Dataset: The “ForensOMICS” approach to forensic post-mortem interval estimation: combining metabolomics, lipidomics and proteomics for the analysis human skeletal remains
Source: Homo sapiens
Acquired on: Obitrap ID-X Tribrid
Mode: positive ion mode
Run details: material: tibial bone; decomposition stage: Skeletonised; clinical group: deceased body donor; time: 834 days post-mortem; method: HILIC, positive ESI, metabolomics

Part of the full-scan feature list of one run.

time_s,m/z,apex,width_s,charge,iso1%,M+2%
573,188.1023,7.2e4,3,-,-,-
574,189.1228,1.1e5,4,-,-,-
574,323.1680,7.0e4,4,-,-,-
575,158.9636,1.8e5,22,-,-,-
575,288.9211,1.5e5,50,-,-,-
575,362.9258,1.2e5,22,-,-,-
575,417.8788,9.6e4,18,-,-,-
575,498.9003,7.8e4,18,-,-,-
575,294.9380,7.3e4,25,-,-,-
577,579.2849,9.7e4,5,-,-,-
578,243.1445,3.7e5,7,1,10,-
578,186.1344,2.7e5,5,1,9,-
578,118.0858,2.7e5,14,-,-,-
578,301.1974,2.2e5,4,1,16,-
578,281.1002,1.1e5,4,-,-,-
578,115.0862,1.0e5,5,-,-,-
579,173.0916,2.7e5,4,1,8,-
579,407.2010,2.4e5,5,1,27,-
579,168.0738,2.3e5,6,-,-,-
579,468.2557,1.4e5,5,1,26,-
579,230.1968,1.2e5,4,-,-,-
579,385.2192,1.1e5,5,-,-,-
579,412.2185,1.1e5,5,-,-,-
579,401.2249,9.8e4,5,-,-,-
579,243.1557,8.6e4,5,-,-,-
579,279.1420,8.4e4,5,-,-,-
579,441.2449,6.8e4,5,-,-,-
579,722.3823,6.7e4,6,-,-,-
579,397.2189,3.4e5,5,1,21,21
579,490.2375,2.8e5,5,1,24,-
579,487.2266,1.0e5,4,-,-,-
579,390.1745,6.8e4,4,-,-,-
580,239.1107,2.5e5,9,-,-,-
580,356.2033,1.6e5,5,-,-,-
581,130.1586,3.1e5,12,-,-,-
581,399.2346,2.1e5,5,-,-,-
581,455.2607,2.1e5,5,-,-,-
581,421.2166,2.0e5,5,1,16,-
581,651.3081,1.8e5,5,1,28,-
581,463.2270,1.1e5,5,-,-,-
